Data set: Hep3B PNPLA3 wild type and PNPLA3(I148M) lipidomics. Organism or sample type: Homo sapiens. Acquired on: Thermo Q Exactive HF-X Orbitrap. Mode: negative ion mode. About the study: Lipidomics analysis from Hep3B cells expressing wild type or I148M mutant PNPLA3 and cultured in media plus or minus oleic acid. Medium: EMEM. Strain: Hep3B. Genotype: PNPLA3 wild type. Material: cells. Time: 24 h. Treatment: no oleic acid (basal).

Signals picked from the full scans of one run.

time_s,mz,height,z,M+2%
1039,820.645,7.4e4,-,-
1039,911.706,6.8e4,-,-
1039,1193.611,5.6e4,1,-
1039,594.592,4.5e4,-,-
1039,1013.717,4.1e4,-,-
1040,747.617,1.7e5,-,-
1040,1057.637,1.2e5,1,-
1040,1125.849,8.3e4,1,-
1040,710.650,7.7e4,-,-
1040,294.179,5.9e4,-,-
1040,713.538,5.4e4,-,-
1040,946.733,5.2e4,-,-
1040,916.693,4.8e4,-,-
1041,991.902,2.2e5,1,27
1041,1059.890,1.9e5,1,-
1041,1131.641,1.4e5,1,-
1041,943.653,1.2e5,-,-
1041,997.673,1.1e5,-,-
1041,973.671,1.1e5,1,41
1041,1001.841,1.0e5,1,65
1041,930.689,9.7e4,-,-
1041,473.283,9.6e4,1,-
1041,685.506,7.1e4,1,-
1041,860.158,6.4e4,-,-
1041,868.606,6.2e4,1,-
1041,812.586,4.7e4,-,-
1042,1063.655,2.5e5,1,-
1042,896.677,1.7e5,-,-
1042,510.497,1.1e5,-,-
1042,553.502,4.0e4,-,-
1043,780.634,2.1e5,1,-
1043,712.647,2.0e5,1,-
1043,1029.870,1.0e5,1,-
1043,917.651,8.2e4,-,-
1043,945.728,7.7e4,-,-
1043,567.536,6.1e4,-,-
1043,964.702,5.1e4,-,-
1043,1742.370,5.1e4,1,-
1043,1276.813,4.6e4,-,-
1043,1079.628,4.3e4,1,-
1043,658.478,4.2e4,-,-
1043,401.083,3.9e4,-,-
1044,1208.826,3.3e5,1,30
1044,732.615,7.0e4,-,-
1044,876.684,6.7e4,1,-
1044,733.615,5.7e4,-,-
1044,850.670,5.0e4,-,-
1044,426.404,4.4e4,-,-
1045,1691.422,3.7e5,1,-
1045,509.494,2.8e5,-,-
1045,664.625,2.1e5,1,-
1045,239.060,1.7e5,-,-
1045,223.028,1.5e5,-,-
1045,214.357,8.8e4,-,-
1045,313.078,8.5e4,-,-
1045,867.083,5.8e4,-,-
1045,852.395,5.6e4,-,-
1045,1200.632,4.1e4,-,-
1045,650.517,4.0e4,-,-
1046,697.611,2.3e5,1,16
1046,244.985,1.4e5,-,-
1046,888.722,6.2e4,-,-
1046,1261.595,5.1e4,-,-
1046,313.239,4.2e4,-,-
1047,670.592,3.7e5,1,45
1047,634.615,2.6e5,1,-
1047,826.634,2.5e5,1,16
1047,794.599,1.3e5,1,31
1047,863.659,6.1e4,-,-
1048,668.621,1.4e5,1,-
1048,710.629,1.3e5,1,-
1048,778.616,1.0e5,1,-
1048,457.389,4.7e4,-,-
1049,1310.122,3.8e5,1,46
1050,1378.109,1.4e5,1,48
1050,862.655,7.1e4,-,-
1050,1290.153,6.7e4,1,-
1051,662.610,8.4e4,-,-
1052,764.605,4.5e4,-,-
1053,870.705,2.9e5,1,17
1054,938.689,1.2e5,1,36
1056,678.641,3.6e5,1,10
1056,763.602,6.5e4,-,-
1056,1046.772,5.1e4,1,-
1058,774.623,2.8e5,1,-
1058,720.591,4.1e4,-,-
1059,852.649,1.7e5,1,-
1059,723.627,4.3e4,-,-
1060,866.665,1.2e5,-,-
1060,784.623,9.9e4,1,-
1060,814.636,5.6e4,1,-
1061,737.642,1.3e5,1,-
1061,674.646,8.1e4,1,-
1062,710.622,2.4e5,1,39
1062,834.629,1.1e5,1,25
1062,900.717,8.9e4,1,-
1063,1833.426,2.4e5,1,-
1063,1766.442,2.1e5,1,-
1063,1765.442,1.1e5,-,-
1063,223.028,8.9e4,-,-
